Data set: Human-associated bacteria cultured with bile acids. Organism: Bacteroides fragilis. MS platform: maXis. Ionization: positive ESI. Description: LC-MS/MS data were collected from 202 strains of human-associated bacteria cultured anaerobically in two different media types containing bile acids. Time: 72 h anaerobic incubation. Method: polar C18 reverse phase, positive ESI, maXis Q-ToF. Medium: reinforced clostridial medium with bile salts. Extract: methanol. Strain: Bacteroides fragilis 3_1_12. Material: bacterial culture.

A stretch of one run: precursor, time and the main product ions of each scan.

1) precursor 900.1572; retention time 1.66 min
116.0703 0.337 | 117.0725 0.021 | 136.0756 0.291 | 137.0766 0.022 | 262.1040 0.025 | 279.1343 1.000 | 280.1375 0.197

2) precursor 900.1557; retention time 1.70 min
116.0705 0.292 | 136.0754 0.242 | 137.0768 0.041 | 147.0433 0.025 | 262.1065 0.046 | 279.1339 1.000 | 280.1373 0.172 | 281.1382 0.026

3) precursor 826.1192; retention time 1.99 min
188.0704 0.331 | 189.0742 0.063 | 205.0966 0.145 | 622.0294 1.000 | 623.0297 0.157

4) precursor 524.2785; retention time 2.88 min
98.0597 0.057 | 120.0796 0.056 | 171.1492 0.566 | 172.1517 0.054 | 195.1119 0.042 | 196.1208 0.033 | 199.1434 0.142 | 200.1462 0.057 | 217.1301 0.074 | 245.1189 0.097 | 342.1828 0.077 | 358.2158 0.032 | 376.6813 0.372 | 377.1869 0.210 | 395.1569 0.066 | 425.2105 1.000 | 425.7119 0.511 | 426.2129 0.142 | 427.2655 0.049 | 480.2546 0.048 | 508.2371 0.203 | 509.2420 0.052

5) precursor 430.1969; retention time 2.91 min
86.0949 0.148 | 116.0676 0.058 | 120.0835 0.064 | 188.0715 0.143 | 199.1807 0.056 | 270.1293 0.075 | 310.1577 0.258 | 310.6642 0.163 | 311.9286 0.056 | 316.1388 0.319 | 325.1496 0.069 | 330.1344 0.079 | 371.6613 0.069 | 380.6643 1.000 | 381.1644 0.632 | 381.6701 0.106 | 383.1999 0.103 | 407.1879 0.142 | 407.6918 0.064 | 408.2016 0.055 | 423.1909 0.131 | 430.1946 0.741

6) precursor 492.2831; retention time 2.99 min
84.0460 0.173 | 86.0977 0.143 | 126.0529 0.148 | 159.0895 0.126 | 169.1344 0.250 | 185.0896 0.282 | 195.1143 0.226 | 197.1294 0.496 | 212.1074 0.269 | 213.1196 0.233 | 229.1508 0.291 | 230.1171 0.212 | 230.1580 0.179 | 238.1551 0.128 | 261.1663 0.154 | 263.1402 1.000 | 264.1418 0.269 | 296.1884 0.147 | 360.1943 0.788 | 379.2352 0.132 | 395.2637 0.227 | 408.2422 0.154

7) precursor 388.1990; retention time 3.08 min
102.0572 0.198 | 120.0800 1.000 | 166.0852 0.823 | 171.1513 0.767 | 172.1523 0.263 | 197.1278 0.619 | 199.1485 0.244 | 233.0884 0.139 | 283.1623 0.174 | 317.6667 0.166 | 318.1156 0.172 | 321.1337 0.145 | 339.2654 0.172 | 345.6836 0.142 | 347.1807 0.147 | 359.6651 0.209 | 362.1671 0.252 | 367.1818 0.147 | 368.6692 0.552 | 369.1662 0.225 | 369.6804 0.166 | 376.1665 0.182

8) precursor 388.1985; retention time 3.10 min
120.0827 0.283 | 166.0847 0.376 | 169.1375 0.139 | 171.1500 1.000 | 172.1553 0.207 | 177.0995 0.181 | 197.1259 0.203 | 199.0958 0.216 | 199.1530 0.103 | 248.8642 0.104 | 249.1145 0.110 | 275.1353 0.123 | 283.0795 0.151 | 311.1382 0.153 | 320.1434 0.153 | 320.6521 0.214 | 342.1800 0.113 | 346.6721 0.245 | 360.6574 0.177 | 368.6668 0.216 | 369.1755 0.200 | 370.1673 0.139

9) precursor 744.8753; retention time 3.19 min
84.0799 0.190 | 86.0963 0.167 | 101.0696 0.204 | 120.0807 0.278 | 129.1041 0.195 | 140.0667 0.156 | 169.0960 0.179 | 183.1532 0.170 | 185.0938 0.188 | 201.1279 0.161 | 212.1140 0.158 | 369.1998 0.232 | 412.2197 0.179 | 601.8499 0.156 | 637.8244 0.165 | 722.4182 0.151 | 735.8629 0.179 | 736.3800 0.333 | 736.8563 0.427 | 738.3813 0.165 | 742.2479 0.147 | 744.8770 1.000

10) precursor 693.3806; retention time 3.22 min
86.0961 0.266 | 120.0826 0.278 | 129.1018 0.185 | 187.1076 0.203 | 200.1494 0.160 | 222.1223 0.218 | 227.1020 0.441 | 296.1620 0.148 | 342.1858 0.296 | 344.1833 1.000 | 345.1871 0.271 | 375.2332 0.170 | 441.2487 0.183 | 455.2642 0.451 | 472.2496 0.316 | 513.7242 0.143 | 532.3138 0.160 | 570.9458 0.221 | 583.3245 0.646 | 585.7809 0.143 | 629.3237 0.258 | 691.3024 0.266

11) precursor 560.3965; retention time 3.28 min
84.0798 0.091 | 86.0597 0.093 | 86.0962 0.143 | 101.0687 0.174 | 120.0794 0.140 | 129.0983 0.151 | 174.1331 0.082 | 185.1069 0.086 | 197.1275 0.143 | 229.1542 0.077 | 245.1266 0.095 | 252.0498 0.108 | 279.1351 0.081 | 299.1103 0.088 | 314.1765 0.081 | 319.1636 0.093 | 325.1932 0.093 | 385.2642 0.100 | 443.1955 0.086 | 473.8667 0.117 | 527.6917 0.093 | 560.3923 1.000

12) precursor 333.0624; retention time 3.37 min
88.0349 0.089 | 103.0560 0.070 | 120.0821 0.074 | 121.1038 0.070 | 130.0633 0.878 | 140.0144 0.082 | 158.0986 0.076 | 169.1045 0.089 | 177.0605 0.091 | 192.8702 0.072 | 198.0020 0.089 | 207.0115 0.105 | 209.0490 0.095 | 219.0875 0.074 | 248.9075 0.068 | 254.1512 0.087 | 271.1183 0.072 | 274.0079 0.074 | 304.1632 0.095 | 313.1702 0.099 | 320.0766 0.091 | 333.0584 1.000

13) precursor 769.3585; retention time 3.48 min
86.0955 0.153 | 136.0759 0.150 | 171.0720 0.123 | 187.1100 0.122 | 199.1495 0.130 | 214.1172 0.099 | 242.1503 0.161 | 245.0828 0.116 | 342.0751 0.093 | 440.2382 0.102 | 454.2101 0.095 | 552.3472 0.108 | 552.8102 0.125 | 556.2841 0.134 | 590.2911 0.101 | 619.3062 0.099 | 654.2324 0.102 | 666.8463 0.104 | 697.6660 0.097 | 725.6094 0.102 | 753.2963 0.123 | 769.3472 1.000

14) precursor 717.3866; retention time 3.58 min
84.0807 0.070 | 169.1328 0.139 | 197.1236 0.073 | 245.1128 1.000 | 246.1097 0.109 | 268.2030 0.073 | 310.1407 0.113 | 342.1779 0.111 | 381.2155 0.206 | 409.2113 0.368 | 410.2085 0.134 | 455.2665 0.169 | 480.2784 0.148 | 508.2768 0.459 | 509.2810 0.194 | 555.3304 0.120 | 571.3624 0.082 | 583.3242 0.611 | 584.3305 0.249 | 607.3372 0.132 | 608.3391 0.089 | 682.3938 0.084

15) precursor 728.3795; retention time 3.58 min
136.0736 0.177 | 157.0943 0.152 | 169.1333 0.175 | 171.1181 0.154 | 197.1342 0.240 | 230.1206 0.182 | 231.0948 0.165 | 245.1150 0.959 | 310.1347 0.157 | 381.2125 0.154 | 409.2102 0.583 | 410.2174 0.200 | 437.1917 0.187 | 440.2905 0.147 | 480.2669 0.230 | 508.2692 1.000 | 534.7640 0.147 | 629.3382 0.240 | 637.6772 0.170 | 660.3230 0.154 | 674.3040 0.162 | 714.6525 0.165

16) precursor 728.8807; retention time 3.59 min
95.0583 0.143 | 120.0807 0.173 | 169.1304 0.155 | 245.1131 0.555 | 286.1423 0.146 | 381.2130 0.277 | 395.1492 0.139 | 409.2084 1.000 | 410.2110 0.202 | 425.7066 0.132 | 480.2798 0.314 | 489.2460 0.130 | 508.2781 0.582 | 509.2691 0.166 | 537.1506 0.157 | 549.9756 0.184 | 583.3265 0.229 | 601.3439 0.139 | 607.3435 0.182 | 623.3323 0.130 | 629.3353 0.202 | 704.3724 0.130

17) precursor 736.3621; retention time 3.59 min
99.0635 0.131 | 110.0730 0.159 | 113.0702 0.118 | 163.0182 0.103 | 245.1104 0.178 | 246.1212 0.123 | 279.1220 0.118 | 344.1818 0.125 | 409.2149 0.229 | 496.1763 0.105 | 505.8501 0.110 | 536.2711 0.116 | 552.2858 0.136 | 581.9669 0.113 | 592.0518 0.123 | 617.8229 0.120 | 714.3400 0.106 | 727.3567 0.173 | 728.3547 0.169 | 728.8499 0.143 | 734.7373 0.108 | 736.3576 1.000

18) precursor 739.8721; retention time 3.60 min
86.0608 0.106 | 101.0656 0.088 | 120.0792 0.096 | 242.1162 0.081 | 256.1602 0.098 | 310.1399 0.195 | 358.1926 0.087 | 373.6980 0.088 | 393.6737 0.076 | 480.2348 0.076 | 554.8120 0.091 | 615.3218 0.086 | 630.8245 0.141 | 649.8201 0.113 | 694.7664 0.091 | 701.2921 0.078 | 727.8504 0.107 | 736.3665 1.000 | 736.8616 0.327 | 737.3566 0.294 | 737.8686 0.174 | 739.8717 0.317

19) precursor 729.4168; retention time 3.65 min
86.0983 0.299 | 120.0781 0.187 | 129.1008 0.201 | 199.1070 0.167 | 200.1411 0.845 | 227.1054 0.450 | 228.1084 0.187 | 228.1353 0.230 | 242.1099 0.187 | 292.1721 0.158 | 296.1978 0.165 | 308.1935 0.165 | 344.1827 1.000 | 345.1858 0.337 | 368.2035 0.182 | 397.2444 0.196 | 455.2570 0.258 | 472.2407 0.158 | 487.2727 0.223 | 583.3248 0.588 | 584.3289 0.280 | 585.3215 0.268

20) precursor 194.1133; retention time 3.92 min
90.9048 0.082 | 95.0220 0.058 | 107.0475 0.325 | 108.0539 0.086 | 131.9750 0.073 | 132.0076 0.073 | 135.0438 1.000 | 136.0538 0.068 | 136.9319 0.059 | 156.0802 0.056 | 179.0468 0.072 | 179.0831 0.059

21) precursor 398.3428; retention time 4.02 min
90.0253 0.095 | 98.0961 0.072 | 115.9622 0.328 | 156.9518 0.078 | 169.9938 0.121 | 186.9657 0.080 | 197.0091 0.111 | 216.9159 0.128 | 224.9165 0.095 | 248.9773 0.078 | 258.8541 0.082 | 260.1220 0.087 | 280.9406 0.074 | 284.1274 0.132 | 290.8107 0.087 | 299.9881 0.111 | 309.9144 0.089 | 329.9546 0.082 | 334.0311 0.104 | 335.9604 0.085 | 396.3173 0.085 | 398.3392 1.000

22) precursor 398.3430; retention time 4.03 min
98.0923 0.074 | 103.0314 0.093 | 112.0741 0.076 | 115.9598 0.346 | 116.9599 0.113 | 123.9943 0.126 | 140.9409 0.074 | 151.9783 0.101 | 161.0934 0.076 | 175.9111 0.080 | 190.9379 0.097 | 191.0965 0.083 | 194.9401 0.144 | 207.9549 0.078 | 224.9509 0.093 | 240.8534 0.080 | 250.8464 0.074 | 278.0821 0.072 | 292.9029 0.072 | 302.8803 0.083 | 313.1122 0.087 | 398.3437 1.000

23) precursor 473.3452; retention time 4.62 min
86.0962 0.067 | 90.9765 0.151 | 164.9231 0.169 | 183.1197 0.102 | 187.0999 0.084 | 190.9251 0.073 | 191.0679 0.100 | 209.0426 0.086 | 214.8584 0.084 | 235.0087 0.094 | 242.9214 0.096 | 264.1653 0.082 | 265.1185 0.073 | 283.9546 0.110 | 284.9723 0.100 | 299.1148 0.069 | 311.1888 0.100 | 338.9278 0.067 | 386.9927 0.096 | 419.0329 0.155 | 440.8516 0.094 | 473.3450 1.000

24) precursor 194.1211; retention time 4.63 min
105.0445 0.050 | 107.0486 0.447 | 108.0531 0.118 | 116.0011 0.045 | 132.9259 0.044 | 135.0437 1.000 | 190.9222 0.046

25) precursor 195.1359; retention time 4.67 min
105.0431 0.058 | 107.0470 0.361 | 109.0490 0.053 | 110.9601 0.065 | 118.9200 0.085 | 130.9831 0.086 | 134.0949 0.081 | 135.0440 1.000 | 135.0862 0.069 | 137.9698 0.106 | 138.9510 0.079 | 156.9687 0.085 | 174.9734 0.053 | 187.9390 0.065 | 193.1057 0.056

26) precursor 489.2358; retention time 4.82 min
80.9493 0.248 | 82.9427 0.243 | 189.1294 0.136 | 200.1554 0.138 | 292.8434 0.116 | 303.0876 0.143 | 411.2202 0.127 | 429.2363 0.123 | 431.2724 0.504 | 432.2906 0.118 | 433.2354 0.275 | 434.2393 0.179 | 442.2209 0.145 | 447.2397 0.576 | 448.2484 0.223 | 452.2507 0.103 | 453.2529 0.759 | 454.2622 0.221 | 465.2526 1.000 | 466.2621 0.221 | 469.2477 0.109 | 483.2680 0.315

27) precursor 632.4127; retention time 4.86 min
245.1539 0.045 | 259.1733 0.021 | 337.2507 0.031 | 355.2634 1.000 | 356.2679 0.357 | 357.2691 0.038 | 373.2736 0.238 | 374.2777 0.059 | 419.2605 0.022 | 428.2714 0.030 | 431.2792 0.098 | 432.2773 0.053 | 437.2794 0.024 | 447.2431 0.170 | 448.2436 0.033 | 465.2520 0.225 | 466.2532 0.041 | 467.2568 0.024 | 483.2621 0.056

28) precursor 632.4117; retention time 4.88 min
245.1541 0.031 | 337.2510 0.062 | 355.2631 1.000 | 356.2665 0.266 | 357.2686 0.054 | 373.2734 0.200 | 374.2812 0.054 | 428.2650 0.027 | 429.2429 0.020 | 431.2766 0.150 | 432.2779 0.031 | 447.2423 0.127 | 448.2449 0.039 | 449.2476 0.022 | 465.2503 0.254 | 466.2549 0.062 | 483.2625 0.056 | 484.2572 0.025

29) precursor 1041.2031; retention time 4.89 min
355.2634 0.294 | 356.2701 0.069 | 373.2744 0.717 | 374.2772 0.167 | 391.2831 0.091 | 623.4039 0.135 | 632.4128 1.000 | 632.9136 0.898 | 633.4103 0.313 | 633.9204 0.095 | 634.4124 0.074 | 799.5630 0.064 | 800.5732 0.069 | 817.5842 0.275 | 818.5909 0.143 | 819.5757 0.052 | 837.0540 0.094 | 837.5623 0.056 | 855.5302 0.724 | 856.5346 0.240 | 857.5312 0.113 | 858.5341 0.063

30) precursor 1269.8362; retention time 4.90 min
453.2584 0.112 | 454.2654 0.035 | 856.5228 0.034 | 861.5458 1.000 | 862.5484 0.511 | 863.5563 0.130 | 864.5550 0.021 | 1269.8451 0.025

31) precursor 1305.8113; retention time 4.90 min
431.2784 0.033 | 489.2358 1.000 | 490.2401 0.258 | 491.2347 0.301 | 492.2361 0.057 | 839.5513 0.029 | 861.5427 0.117 | 862.5438 0.051 | 897.5226 0.458 | 898.5267 0.193 | 899.5198 0.139 | 900.5293 0.106 | 901.5259 0.032

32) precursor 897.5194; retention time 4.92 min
80.9443 0.021 | 82.9450 0.045 | 86.0973 0.028 | 136.0723 0.032 | 208.0831 0.022 | 355.2559 0.026 | 431.2762 0.166 | 432.2778 0.055 | 450.2856 0.026 | 453.2556 0.147 | 489.0963 0.021 | 489.2344 1.000 | 490.2389 0.217 | 491.2347 0.443 | 492.2392 0.080 | 840.5572 0.022 | 855.5235 0.024 | 861.5437 0.056 | 862.5363 0.041 | 897.5260 0.025

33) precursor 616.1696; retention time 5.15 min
127.0127 0.201 | 128.9551 0.272 | 183.0911 0.193 | 191.0645 0.197 | 194.9367 0.209 | 273.0542 0.220 | 283.2512 0.213 | 290.9237 0.323 | 313.9991 0.193 | 322.2675 0.213 | 373.9688 0.193 | 393.9685 0.220 | 455.9825 0.425 | 457.9960 0.209 | 475.9939 0.366 | 477.9838 0.240 | 539.9713 0.276 | 540.0131 0.897 | 557.1486 0.315 | 558.0115 0.488 | 558.1919 0.232 | 616.1721 1.000

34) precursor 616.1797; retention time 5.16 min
125.9908 0.069 | 166.0556 0.069 | 209.1668 0.080 | 295.2423 0.140 | 329.9579 0.092 | 352.9506 0.071 | 372.0422 0.072 | 375.2181 0.074 | 376.2466 0.068 | 393.9595 0.119 | 408.9427 0.078 | 456.8589 0.101 | 475.9872 0.120 | 477.9912 0.242 | 496.1694 0.078 | 540.0097 0.411 | 557.1591 0.431 | 558.1678 0.192 | 559.1725 0.126 | 560.1268 0.072 | 614.1765 0.095 | 616.1796 1.000

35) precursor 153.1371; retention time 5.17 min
76.9304 0.123 | 84.9590 0.052 | 96.0789 0.089 | 106.0643 0.128 | 125.1110 0.111 | 153.1375 1.000

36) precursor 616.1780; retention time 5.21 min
161.9539 0.024 | 164.9265 0.024 | 204.9788 0.020 | 213.0960 0.023 | 342.1085 0.025 | 353.2288 0.021 | 364.8366 0.020 | 371.0157 0.020 | 413.9703 0.028 | 455.9627 0.022 | 484.9200 0.020 | 499.1384 0.038 | 540.0038 0.082 | 541.1398 0.021 | 544.1610 0.023 | 555.1764 0.025 | 557.1658 0.253 | 558.0146 0.047 | 558.1651 0.178 | 559.1555 0.025 | 614.1752 0.024 | 616.1782 1.000

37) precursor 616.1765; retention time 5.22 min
133.9698 0.030 | 244.0968 0.030 | 284.8702 0.034 | 367.2342 0.038 | 368.8602 0.028 | 387.0547 0.029 | 393.9637 0.042 | 413.9745 0.074 | 415.9634 0.038 | 492.9800 0.031 | 498.1521 0.118 | 518.0270 0.029 | 544.1464 0.060 | 555.1671 0.063 | 556.8311 0.030 | 557.1614 0.520 | 558.0043 0.039 | 558.1675 0.238 | 558.2527 0.034 | 559.1702 0.115 | 614.1913 0.078 | 616.1751 1.000

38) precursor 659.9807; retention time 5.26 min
200.9562 0.087 | 218.9160 0.145 | 271.9618 0.126 | 342.9014 0.087 | 356.8991 0.094 | 373.0341 0.090 | 389.0322 0.080 | 440.9550 0.090 | 453.6872 0.085 | 499.1206 0.087 | 500.7646 0.104 | 511.1391 0.090 | 533.0038 0.090 | 534.9942 0.090 | 539.2224 0.119 | 557.1592 0.165 | 558.1823 0.094 | 596.1784 0.097 | 603.1163 0.102 | 616.1835 1.000 | 617.2030 0.215 | 618.1738 0.145

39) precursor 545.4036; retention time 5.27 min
99.9848 0.048 | 132.1012 0.044 | 211.0495 0.054 | 272.9002 0.043 | 280.9066 0.060 | 282.9787 0.055 | 291.0486 0.053 | 292.8586 0.039 | 294.8925 0.040 | 304.8655 0.040 | 334.9712 0.078 | 350.9011 0.047 | 369.1897 0.048 | 372.2719 0.056 | 373.1854 0.040 | 389.8227 0.037 | 390.1043 0.037 | 394.8367 0.065 | 453.2529 0.065 | 493.9911 0.061 | 511.2207 0.062 | 545.4033 1.000

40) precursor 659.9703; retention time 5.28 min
105.0723 0.110 | 168.8630 0.115 | 226.9545 0.157 | 262.9164 0.092 | 318.9174 0.092 | 348.9107 0.108 | 366.3519 0.105 | 367.1819 0.105 | 433.0433 0.100 | 498.1625 0.121 | 509.3411 0.152 | 512.3645 0.110 | 556.9674 0.129 | 557.1686 0.244 | 559.1774 0.157 | 566.6659 0.089 | 602.0126 0.126 | 616.1756 1.000 | 617.1831 0.163 | 617.2190 0.194 | 657.1835 0.108 | 657.3535 0.105

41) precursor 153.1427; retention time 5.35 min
78.0356 0.047 | 79.0544 0.107 | 82.0646 0.065 | 98.0854 0.047 | 107.0491 0.047 | 113.9625 0.101 | 153.1388 1.000

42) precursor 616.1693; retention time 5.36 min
128.9520 0.083 | 226.9568 0.080 | 247.0911 0.067 | 258.9131 0.102 | 282.2881 0.065 | 289.9498 0.062 | 290.0110 0.077 | 328.2175 0.065 | 332.9235 0.057 | 371.9852 0.060 | 404.8730 0.065 | 490.7591 0.060 | 510.8252 0.083 | 526.9603 0.062 | 540.0019 0.061 | 557.1626 1.000 | 557.2632 0.090 | 558.0126 0.109 | 558.1611 0.313 | 559.1755 0.065 | 560.2513 0.061 | 614.1865 0.158

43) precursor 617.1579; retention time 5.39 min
175.1003 0.065 | 289.9532 0.072 | 292.9150 0.100 | 308.9435 0.070 | 331.9536 0.152 | 349.9593 0.087 | 354.9566 0.063 | 393.9669 0.378 | 414.9612 0.084 | 415.9726 0.084 | 455.9898 0.181 | 475.9927 0.359 | 476.0417 0.069 | 477.9871 0.309 | 498.1414 0.076 | 540.0040 1.000 | 555.1571 0.062 | 557.1634 0.635 | 558.0147 0.282 | 558.1623 0.191 | 602.0246 0.070 | 614.1649 0.096

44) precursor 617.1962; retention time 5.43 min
247.9348 0.118 | 267.9402 0.086 | 289.9452 0.138 | 291.9413 0.082 | 311.9493 0.097 | 329.9568 0.081 | 331.9573 0.364 | 351.9590 0.148 | 393.9709 0.322 | 395.9702 0.124 | 413.9795 0.288 | 415.9712 0.092 | 455.9879 0.291 | 475.9901 0.328 | 477.9890 0.394 | 498.1569 0.125 | 540.0037 1.000 | 556.1701 0.082 | 557.1638 0.564 | 558.0159 0.421 | 558.1616 0.274 | 559.1740 0.106

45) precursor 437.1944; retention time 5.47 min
86.0960 0.084 | 132.9891 0.077 | 168.9340 0.109 | 174.9713 0.099 | 182.9289 0.062 | 186.9127 0.064 | 208.1020 0.062 | 227.0563 0.060 | 254.8711 0.075 | 255.9143 0.075 | 262.8925 0.058 | 262.9214 0.046 | 270.0635 0.068 | 312.1532 0.071 | 355.0603 0.060 | 375.9991 0.073 | 377.0814 0.053 | 417.1751 0.109 | 433.0286 0.057 | 435.2417 0.071 | 437.1929 1.000

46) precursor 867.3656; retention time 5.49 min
230.1143 0.032 | 256.9558 0.030 | 259.1319 0.025 | 301.1587 0.028 | 353.9189 0.031 | 410.1349 0.027 | 453.1017 0.025 | 453.1679 1.000 | 453.2427 0.030 | 453.3055 0.041 | 454.1675 0.217 | 455.1712 0.110 | 456.1669 0.049 | 565.1858 0.027 | 568.7537 0.024 | 596.3729 0.033 | 599.3198 0.035 | 653.1245 0.034 | 656.7399 0.029 | 664.0969 0.029 | 695.7119 0.034 | 730.6697 0.034

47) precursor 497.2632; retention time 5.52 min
83.0601 0.367 | 90.9754 0.124 | 124.9895 0.249 | 143.0009 0.216 | 161.0030 0.092 | 161.0176 0.124 | 164.9200 0.083 | 185.0168 0.151 | 226.9610 0.090 | 260.9618 0.103 | 323.7913 0.127 | 352.8778 0.076 | 365.0927 0.157 | 380.8052 0.111 | 386.8337 0.081 | 395.2202 0.116 | 411.1014 0.076 | 437.1942 1.000 | 437.2673 0.092 | 438.2006 0.474 | 439.2006 0.085 | 466.8462 0.090

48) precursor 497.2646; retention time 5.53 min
83.0611 0.227 | 98.9750 0.113 | 124.9912 0.042 | 143.0007 0.117 | 160.9211 0.039 | 185.0125 0.039 | 233.0472 0.038 | 239.0601 0.045 | 256.0374 0.043 | 269.0722 0.107 | 277.0721 0.057 | 295.0848 0.038 | 305.9819 0.051 | 306.9988 0.043 | 368.9498 0.044 | 389.3250 0.045 | 432.0290 0.048 | 437.1931 1.000 | 438.1993 0.317 | 439.1952 0.075 | 440.2103 0.042 | 471.1503 0.038

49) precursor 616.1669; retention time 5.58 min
120.9850 0.036 | 168.9762 0.028 | 236.9487 0.033 | 266.9266 0.027 | 413.9782 0.030 | 437.1971 0.052 | 455.9936 0.028 | 496.0291 0.029 | 498.1652 0.034 | 499.1620 0.027 | 540.0026 0.063 | 555.1633 0.026 | 556.1617 0.027 | 557.1671 0.322 | 558.0118 0.071 | 558.1724 0.165 | 559.1641 0.045 | 572.1384 0.062 | 573.1404 0.044 | 598.9988 0.035 | 614.1760 0.039 | 616.1757 1.000

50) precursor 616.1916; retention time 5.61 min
106.0472 0.050 | 294.8814 0.056 | 353.9535 0.046 | 418.9969 0.053 | 431.2591 0.054 | 450.0045 0.053 | 475.9994 0.055 | 477.9848 0.085 | 513.1912 0.066 | 519.9974 0.052 | 527.1403 0.072 | 540.0106 0.074 | 543.1407 0.084 | 556.1915 0.070 | 557.1001 0.106 | 557.1641 1.000 | 558.1633 0.259 | 559.1739 0.100 | 572.1547 0.089 | 573.1498 0.094 | 602.0372 0.049 | 614.1613 0.177

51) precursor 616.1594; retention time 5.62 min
267.9331 0.051 | 290.9252 0.043 | 300.8946 0.053 | 358.8520 0.049 | 373.9551 0.053 | 393.9629 0.045 | 414.9837 0.051 | 415.0490 0.048 | 415.9721 0.057 | 480.2361 0.050 | 498.1477 0.059 | 513.0961 0.058 | 540.0012 0.101 | 557.1667 1.000 | 558.1708 0.216 | 559.0454 0.049 | 559.1746 0.144 | 562.0060 0.044 | 572.1429 0.127 | 573.1613 0.053 | 586.1683 0.049 | 614.1717 0.060

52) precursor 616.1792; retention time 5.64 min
208.9606 0.028 | 226.9531 0.045 | 252.9329 0.029 | 289.9418 0.042 | 345.8975 0.026 | 393.9636 0.035 | 408.8991 0.029 | 455.9796 0.029 | 462.9381 0.029 | 477.9977 0.030 | 525.1313 0.025 | 540.0161 0.072 | 543.1667 0.033 | 545.1210 0.025 | 555.1655 0.047 | 557.1597 0.360 | 558.0288 0.030 | 558.1682 0.104 | 572.1401 0.063 | 573.1561 0.037 | 614.1772 0.039 | 616.1748 1.000

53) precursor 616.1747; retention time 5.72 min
291.0034 0.031 | 331.9524 0.029 | 333.9576 0.023 | 362.8798 0.028 | 380.8447 0.028 | 393.9651 0.025 | 395.9657 0.035 | 413.9740 0.047 | 457.9694 0.031 | 477.9941 0.046 | 498.1549 0.033 | 540.0092 0.106 | 555.1551 0.036 | 556.1687 0.036 | 557.1608 0.599 | 558.0097 0.040 | 558.1639 0.164 | 559.1691 0.129 | 573.1490 0.072 | 613.3329 0.042 | 614.1835 0.054 | 616.1756 1.000

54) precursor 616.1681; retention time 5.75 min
186.9628 0.041 | 246.0648 0.035 | 291.9379 0.041 | 300.9313 0.042 | 302.8952 0.034 | 331.9489 0.040 | 391.1783 0.036 | 455.9816 0.034 | 457.2622 0.037 | 475.9923 0.070 | 483.8203 0.035 | 526.1460 0.039 | 540.0035 0.091 | 543.1377 0.085 | 555.1777 0.083 | 556.1568 0.045 | 557.1649 1.000 | 558.0281 0.051 | 558.1644 0.290 | 572.1578 0.076 | 573.1484 0.053 | 614.1681 0.114

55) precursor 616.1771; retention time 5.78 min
128.9512 0.027 | 200.9534 0.025 | 238.8934 0.032 | 283.9871 0.030 | 331.9521 0.025 | 382.8246 0.023 | 438.2719 0.024 | 477.9862 0.037 | 495.2584 0.021 | 498.1538 0.032 | 540.0114 0.091 | 543.1508 0.044 | 544.1520 0.032 | 555.1682 0.036 | 557.1673 0.407 | 558.0275 0.026 | 558.1658 0.233 | 559.1639 0.041 | 572.1506 0.045 | 573.1422 0.033 | 614.1681 0.060 | 616.1766 1.000

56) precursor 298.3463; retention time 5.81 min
83.0856 0.085 | 119.9564 0.089 | 132.0399 0.078 | 134.9427 0.085 | 156.9160 0.091 | 163.1457 0.061 | 176.9288 0.108 | 180.8890 0.089 | 186.2245 0.712 | 214.9734 0.083 | 226.9834 0.055 | 282.2581 0.074 | 284.2386 0.072 | 298.3492 1.000

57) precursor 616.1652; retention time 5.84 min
129.9556 0.051 | 207.9833 0.059 | 302.0673 0.055 | 334.9419 0.085 | 373.9763 0.051 | 391.9731 0.123 | 421.1968 0.047 | 437.1995 0.063 | 455.9841 0.074 | 469.2453 0.048 | 498.1100 0.049 | 498.1578 0.096 | 527.1756 0.067 | 540.0126 0.103 | 555.1580 0.077 | 555.1882 0.076 | 556.1572 0.073 | 557.1599 1.000 | 558.0104 0.077 | 558.1631 0.345 | 559.1740 0.118 | 614.1778 0.091

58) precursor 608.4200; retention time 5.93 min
135.1167 0.022 | 147.1155 0.022 | 215.1798 0.070 | 221.1514 0.037 | 247.1721 0.036 | 261.1837 0.024 | 275.1992 0.037 | 339.2729 0.039 | 357.2784 1.000 | 358.2824 0.315 | 359.2813 0.036 | 403.2672 0.059 | 403.7750 0.034 | 412.2695 0.046 | 421.2790 0.023 | 431.2519 0.115 | 432.2562 0.052 | 449.2606 0.247 | 450.2630 0.082 | 467.2703 0.079 | 468.2726 0.046 | 608.4282 0.027

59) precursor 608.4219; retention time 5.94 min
189.1610 0.027 | 193.1222 0.024 | 195.1389 0.035 | 215.1790 0.040 | 221.1522 0.049 | 339.2748 0.059 | 340.2677 0.052 | 357.2775 1.000 | 357.7771 0.024 | 358.2831 0.277 | 359.2864 0.028 | 412.2715 0.030 | 422.2900 0.029 | 431.2483 0.130 | 432.2502 0.064 | 449.2573 0.305 | 450.2578 0.043 | 467.2723 0.150 | 468.2737 0.028 | 599.4119 0.027 | 599.9242 0.024 | 608.4202 0.051

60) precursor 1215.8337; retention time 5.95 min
431.2581 0.078 | 437.2644 0.142 | 438.2625 0.021 | 823.5390 1.000 | 824.5418 0.491 | 825.5477 0.179 | 826.5509 0.020 | 829.5560 0.280 | 830.5571 0.066

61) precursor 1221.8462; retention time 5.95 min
437.2636 0.731 | 438.2659 0.121 | 823.5444 0.036 | 824.5409 0.143 | 825.5454 0.112 | 826.5477 0.037 | 827.5416 0.024 | 829.5549 1.000 | 830.5587 0.542 | 831.5631 0.134 | 832.5562 0.035

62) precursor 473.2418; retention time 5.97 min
80.9474 1.000 | 82.9470 0.115 | 124.0398 0.059 | 140.0702 0.058 | 145.1040 0.072 | 203.1727 0.052 | 268.0185 0.063 | 287.1631 0.070 | 395.2189 0.070 | 400.0124 0.102 | 413.2424 0.141 | 414.2497 0.102 | 415.2316 0.074 | 415.2780 0.675 | 415.7900 0.124 | 416.2882 0.187 | 419.2633 0.050 | 431.2453 0.365 | 434.3108 0.122 | 437.2716 0.438 | 449.2580 0.210 | 467.2731 0.150

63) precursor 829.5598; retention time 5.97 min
128.9510 0.022 | 163.1446 0.030 | 184.0714 0.039 | 215.1861 0.027 | 303.1268 0.024 | 415.2879 0.036 | 416.2966 0.037 | 432.2674 0.027 | 435.2399 0.026 | 437.1894 0.269 | 437.2638 1.000 | 438.2291 0.027 | 438.2672 0.331 | 439.1935 0.045 | 439.2669 0.053 | 450.2768 0.021 | 455.3008 0.030 | 520.3046 0.021 | 577.2259 0.023 | 618.1897 0.023 | 622.2979 0.023 | 829.5524 0.124
